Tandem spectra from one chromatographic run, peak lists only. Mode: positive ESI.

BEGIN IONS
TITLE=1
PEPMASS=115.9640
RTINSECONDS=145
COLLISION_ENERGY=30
50.678 65
51.597 76
61.859 81
62.739 77
68.308 68
70.509 100
104.512 74
END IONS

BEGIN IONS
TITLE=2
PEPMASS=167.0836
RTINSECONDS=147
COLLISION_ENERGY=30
104.057 3
110.035 4
120.081 16
121.084 100
132.052 3
END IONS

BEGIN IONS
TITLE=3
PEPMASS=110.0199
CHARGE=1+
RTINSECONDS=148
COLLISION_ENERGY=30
58.968 86
60.217 81
70.595 100
71.392 87
78.068 95
END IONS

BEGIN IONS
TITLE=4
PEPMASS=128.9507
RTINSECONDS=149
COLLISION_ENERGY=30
67.940 100
68.773 14
94.528 13
95.846 15
97.427 44
111.785 13
END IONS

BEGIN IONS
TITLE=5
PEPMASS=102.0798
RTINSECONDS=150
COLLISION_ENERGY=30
50.534 86
54.536 95
65.723 97
70.593 85
71.513 100
84.369 92
85.653 91
98.803 86
END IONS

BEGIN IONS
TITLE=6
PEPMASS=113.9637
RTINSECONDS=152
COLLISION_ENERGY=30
50.429 79
54.645 78
70.445 79
74.699 70
77.084 71
97.427 100
100.860 81
END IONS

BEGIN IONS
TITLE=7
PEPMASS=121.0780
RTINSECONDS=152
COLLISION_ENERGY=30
82.849 95
100.168 100
END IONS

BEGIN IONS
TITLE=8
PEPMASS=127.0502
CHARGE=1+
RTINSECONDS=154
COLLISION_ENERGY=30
68.167 100
93.605 16
94.646 16
97.423 58
105.421 19
106.948 17
END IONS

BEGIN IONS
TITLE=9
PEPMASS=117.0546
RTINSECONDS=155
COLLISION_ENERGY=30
61.189 100
END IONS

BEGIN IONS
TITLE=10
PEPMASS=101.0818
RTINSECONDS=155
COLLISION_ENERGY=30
66.882 73
69.977 100
70.999 80
81.971 79
END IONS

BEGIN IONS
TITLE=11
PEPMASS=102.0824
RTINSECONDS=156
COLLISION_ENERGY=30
78.593 73
82.041 100
87.508 88
END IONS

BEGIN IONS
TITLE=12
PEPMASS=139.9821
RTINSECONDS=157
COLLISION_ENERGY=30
64.039 20
80.946 21
116.965 100
139.982 81
END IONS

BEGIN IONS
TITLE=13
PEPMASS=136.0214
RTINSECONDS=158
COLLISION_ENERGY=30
69.373 44
87.019 43
88.850 41
136.022 100
END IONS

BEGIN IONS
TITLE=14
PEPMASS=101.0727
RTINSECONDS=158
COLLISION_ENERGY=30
57.312 100
65.833 84
96.278 92
96.971 88
END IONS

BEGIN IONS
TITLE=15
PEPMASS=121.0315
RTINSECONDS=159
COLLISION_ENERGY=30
55.116 50
69.986 100
75.703 66
82.430 59
END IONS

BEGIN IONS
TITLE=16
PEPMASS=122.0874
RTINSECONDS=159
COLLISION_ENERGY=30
53.703 74
54.259 85
69.666 80
70.594 100
103.052 73
END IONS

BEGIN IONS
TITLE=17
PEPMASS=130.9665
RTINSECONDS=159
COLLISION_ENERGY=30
50.994 19
52.192 22
53.751 21
58.668 19
68.473 100
71.974 19
80.581 20
97.424 56
116.644 23
END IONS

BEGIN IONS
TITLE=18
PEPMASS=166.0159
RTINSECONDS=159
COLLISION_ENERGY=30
103.054 3
120.081 100
121.084 3
131.049 3
END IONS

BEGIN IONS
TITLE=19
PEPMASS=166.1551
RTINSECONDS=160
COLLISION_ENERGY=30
103.054 4
120.081 100
121.084 5
131.049 3
END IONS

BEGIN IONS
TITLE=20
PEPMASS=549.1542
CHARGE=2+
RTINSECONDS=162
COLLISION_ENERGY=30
120.081 62
165.971 19
166.087 49
176.016 21
179.003 11
183.982 24
206.998 15
210.993 16
220.977 13
222.021 22
238.017 32
294.081 35
339.079 15
340.087 100
341.091 12
367.074 19
385.084 93
549.155 14
END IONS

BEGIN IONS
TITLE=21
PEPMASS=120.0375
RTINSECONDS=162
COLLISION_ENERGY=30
72.643 61
76.091 100
81.309 71
85.508 68
END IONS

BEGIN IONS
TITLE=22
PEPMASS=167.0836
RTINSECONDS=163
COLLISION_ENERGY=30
104.057 4
120.081 16
121.084 100
132.052 4
END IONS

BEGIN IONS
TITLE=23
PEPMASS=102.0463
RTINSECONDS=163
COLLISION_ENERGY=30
64.131 84
64.958 100
END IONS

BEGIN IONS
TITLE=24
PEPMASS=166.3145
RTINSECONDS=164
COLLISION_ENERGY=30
103.054 3
120.081 100
121.084 8
131.049 3
END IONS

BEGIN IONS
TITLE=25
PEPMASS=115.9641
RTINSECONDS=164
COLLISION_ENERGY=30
50.873 85
54.688 91
57.366 88
70.595 91
76.553 87
78.152 91
78.271 91
97.425 100
110.306 97
END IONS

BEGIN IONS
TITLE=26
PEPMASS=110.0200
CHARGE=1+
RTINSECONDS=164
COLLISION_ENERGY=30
63.120 72
78.137 84
89.733 85
95.877 76
97.423 100
106.902 80
END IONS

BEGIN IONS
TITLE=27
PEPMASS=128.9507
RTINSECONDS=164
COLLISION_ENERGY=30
57.140 52
58.523 46
69.567 100
69.570 74
75.480 62
97.426 74
END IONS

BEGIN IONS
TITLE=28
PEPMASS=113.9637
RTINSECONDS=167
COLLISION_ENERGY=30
52.593 72
55.913 76
62.009 82
65.732 100
70.087 93
71.144 80
80.791 85
96.471 82
END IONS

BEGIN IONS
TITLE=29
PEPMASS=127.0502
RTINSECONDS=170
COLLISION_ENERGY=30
59.143 60
60.264 58
61.184 63
70.329 72
70.333 64
97.424 100
END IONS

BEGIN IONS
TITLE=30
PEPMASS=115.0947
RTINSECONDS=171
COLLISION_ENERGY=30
60.188 85
68.996 100
111.482 96
END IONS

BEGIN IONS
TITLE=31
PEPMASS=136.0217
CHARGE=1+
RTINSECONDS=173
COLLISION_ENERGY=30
54.088 39
59.718 39
69.767 100
103.332 44
104.529 42
110.290 42
117.960 48
136.021 65
END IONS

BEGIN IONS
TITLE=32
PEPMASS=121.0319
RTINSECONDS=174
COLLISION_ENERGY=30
52.336 48
56.675 50
70.273 100
79.644 50
95.037 50
97.427 78
END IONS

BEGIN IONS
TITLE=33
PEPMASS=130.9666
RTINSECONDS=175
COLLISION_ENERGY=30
68.901 96
68.905 94
97.424 100
101.068 41
105.315 48
115.706 51
END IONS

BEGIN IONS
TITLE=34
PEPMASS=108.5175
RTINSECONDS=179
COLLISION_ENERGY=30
50.064 98
61.365 95
67.583 100
END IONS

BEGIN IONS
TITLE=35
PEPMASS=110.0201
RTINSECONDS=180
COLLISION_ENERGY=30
69.417 79
71.052 100
73.295 73
78.152 63
END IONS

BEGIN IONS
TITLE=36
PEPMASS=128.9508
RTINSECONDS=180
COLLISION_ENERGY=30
51.791 86
62.022 91
65.069 83
68.530 78
71.740 84
94.071 90
94.765 83
97.422 80
108.175 100
114.777 79
118.244 75
END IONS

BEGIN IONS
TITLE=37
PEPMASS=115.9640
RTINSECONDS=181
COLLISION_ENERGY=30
57.025 100
57.999 83
62.024 78
65.014 92
65.892 83
69.007 83
70.972 100
75.049 83
76.018 87
81.868 81
85.868 98
88.982 84
93.091 84
96.072 92
END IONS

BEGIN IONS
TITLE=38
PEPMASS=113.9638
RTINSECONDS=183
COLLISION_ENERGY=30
61.573 100
62.838 93
90.467 88
END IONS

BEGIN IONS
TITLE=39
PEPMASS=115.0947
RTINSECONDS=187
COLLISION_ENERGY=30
50.005 89
72.119 82
82.732 100
END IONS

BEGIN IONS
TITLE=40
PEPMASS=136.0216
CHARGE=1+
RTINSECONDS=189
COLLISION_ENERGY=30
69.985 82
77.187 38
119.937 34
120.539 33
136.021 100
END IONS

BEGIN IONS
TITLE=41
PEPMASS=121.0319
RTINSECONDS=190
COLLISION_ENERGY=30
55.043 98
67.663 85
71.470 100
END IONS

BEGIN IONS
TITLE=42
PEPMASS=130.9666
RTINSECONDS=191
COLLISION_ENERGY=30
61.790 93
66.855 80
97.426 78
124.406 100
128.637 70
END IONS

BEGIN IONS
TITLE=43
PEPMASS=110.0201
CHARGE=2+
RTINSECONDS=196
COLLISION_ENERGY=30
50.021 100
72.490 97
91.878 90
138.183 86
END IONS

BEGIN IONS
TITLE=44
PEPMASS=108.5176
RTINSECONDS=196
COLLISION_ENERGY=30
63.526 100
67.265 94
END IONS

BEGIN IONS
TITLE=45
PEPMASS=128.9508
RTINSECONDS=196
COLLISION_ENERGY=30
57.355 80
59.078 96
67.242 96
80.218 98
115.359 99
115.479 96
122.034 100
END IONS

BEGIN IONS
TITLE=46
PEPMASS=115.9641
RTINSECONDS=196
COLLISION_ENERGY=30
68.395 45
68.399 100
97.425 68
104.545 24
END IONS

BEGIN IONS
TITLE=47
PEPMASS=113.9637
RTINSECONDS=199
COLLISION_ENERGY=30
56.430 53
68.109 50
68.203 46
69.822 100
70.184 47
82.110 57
101.426 52
109.597 56
END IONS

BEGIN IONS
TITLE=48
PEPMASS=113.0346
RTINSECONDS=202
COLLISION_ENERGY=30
51.307 54
70.331 100
84.783 50
97.424 74
END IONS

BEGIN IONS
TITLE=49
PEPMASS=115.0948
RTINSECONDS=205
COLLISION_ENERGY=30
54.436 79
62.820 85
87.725 100
93.999 94
94.419 95
103.932 84
108.709 82
END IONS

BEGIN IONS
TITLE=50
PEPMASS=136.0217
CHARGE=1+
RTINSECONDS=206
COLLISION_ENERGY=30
53.808 47
69.766 75
97.426 54
136.022 100
END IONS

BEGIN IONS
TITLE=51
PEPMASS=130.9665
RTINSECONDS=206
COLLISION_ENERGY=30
54.563 71
62.392 76
62.748 76
71.475 84
73.871 87
74.107 77
81.365 72
82.551 73
82.591 71
86.012 72
97.426 100
102.578 82
128.941 73
129.420 78
END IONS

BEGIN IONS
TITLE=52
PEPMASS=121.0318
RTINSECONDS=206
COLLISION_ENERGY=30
56.394 82
73.759 100
76.559 95
81.384 89
102.127 81
END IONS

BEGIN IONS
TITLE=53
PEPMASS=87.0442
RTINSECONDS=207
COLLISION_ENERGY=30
59.050 36
69.071 11
70.066 100
71.050 22
87.044 95
END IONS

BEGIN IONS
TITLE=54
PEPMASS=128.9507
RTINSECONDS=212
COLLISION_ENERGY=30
67.195 100
END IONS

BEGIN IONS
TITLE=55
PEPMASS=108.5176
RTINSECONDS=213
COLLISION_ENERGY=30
61.451 78
64.088 70
68.789 85
73.682 100
79.382 76
80.109 74
83.140 83
END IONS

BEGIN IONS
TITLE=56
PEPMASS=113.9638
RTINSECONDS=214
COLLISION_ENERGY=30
54.791 53
64.697 43
69.521 100
69.525 72
76.093 49
86.065 44
93.021 46
97.427 68
99.183 48
END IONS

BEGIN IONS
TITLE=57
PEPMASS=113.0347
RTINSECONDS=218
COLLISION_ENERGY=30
62.244 31
69.014 100
96.067 31
97.424 73
108.365 31
END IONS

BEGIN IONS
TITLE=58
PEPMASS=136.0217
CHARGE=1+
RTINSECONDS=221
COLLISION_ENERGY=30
57.335 35
61.851 35
69.987 37
88.217 38
104.722 35
125.810 31
136.022 100
END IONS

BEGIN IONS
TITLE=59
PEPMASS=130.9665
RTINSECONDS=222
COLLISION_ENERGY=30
56.787 71
64.372 100
101.806 76
END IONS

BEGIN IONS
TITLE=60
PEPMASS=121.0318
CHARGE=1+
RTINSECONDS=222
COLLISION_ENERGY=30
69.407 86
77.204 100
END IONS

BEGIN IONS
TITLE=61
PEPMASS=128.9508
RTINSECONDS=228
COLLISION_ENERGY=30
53.034 81
58.086 93
59.061 100
60.081 88
END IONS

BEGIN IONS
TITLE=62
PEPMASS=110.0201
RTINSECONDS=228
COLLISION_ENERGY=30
53.924 46
60.637 46
62.123 45
62.751 43
69.921 100
81.128 50
93.138 47
97.424 65
END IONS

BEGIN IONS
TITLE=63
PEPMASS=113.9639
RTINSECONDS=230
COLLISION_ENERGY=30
51.510 82
66.172 100
68.676 100
END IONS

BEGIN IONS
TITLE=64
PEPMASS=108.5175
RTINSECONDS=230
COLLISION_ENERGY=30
56.270 82
70.598 100
73.136 81
85.902 91
END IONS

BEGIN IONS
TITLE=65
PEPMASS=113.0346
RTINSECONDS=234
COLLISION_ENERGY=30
68.495 33
68.787 100
79.388 36
97.424 83
END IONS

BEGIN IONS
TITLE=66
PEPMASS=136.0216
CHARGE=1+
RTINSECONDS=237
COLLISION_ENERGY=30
66.944 31
103.095 36
116.137 33
136.021 100
END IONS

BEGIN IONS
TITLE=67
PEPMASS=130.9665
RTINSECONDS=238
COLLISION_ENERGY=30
52.930 84
55.306 77
55.436 84
55.703 80
66.012 81
71.474 82
91.590 86
97.425 100
END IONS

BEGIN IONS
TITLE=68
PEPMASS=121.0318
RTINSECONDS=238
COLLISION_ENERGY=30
63.564 100
67.540 99
85.526 85
END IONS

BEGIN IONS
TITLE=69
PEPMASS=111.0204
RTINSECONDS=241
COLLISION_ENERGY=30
69.235 84
70.597 89
75.607 78
77.791 79
80.315 70
80.399 68
95.754 79
109.251 100
END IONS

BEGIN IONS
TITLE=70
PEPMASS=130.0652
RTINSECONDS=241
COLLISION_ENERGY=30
50.184 71
58.173 88
59.701 76
64.169 70
67.869 70
70.598 100
END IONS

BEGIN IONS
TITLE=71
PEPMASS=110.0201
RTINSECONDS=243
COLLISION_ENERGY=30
52.143 77
62.854 69
64.592 72
64.612 74
66.875 85
89.326 100
95.365 72
103.660 68
103.668 83
END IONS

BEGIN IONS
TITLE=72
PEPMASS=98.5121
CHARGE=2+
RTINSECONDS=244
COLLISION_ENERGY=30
55.055 14
57.034 7
57.935 22
69.100 13
70.065 11
71.049 9
72.938 17
79.054 20
81.070 100
87.004 36
88.004 14
90.948 7
96.009 10
97.009 16
113.964 27
115.964 9
116.995 7
131.974 15
END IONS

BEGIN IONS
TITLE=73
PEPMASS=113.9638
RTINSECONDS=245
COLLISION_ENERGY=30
50.529 82
97.418 79
97.425 97
103.867 100
END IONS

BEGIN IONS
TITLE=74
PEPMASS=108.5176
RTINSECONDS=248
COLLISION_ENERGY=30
50.759 77
71.914 83
73.598 100
90.641 78
END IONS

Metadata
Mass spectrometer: Thermo Scientific Q Exactive Plus
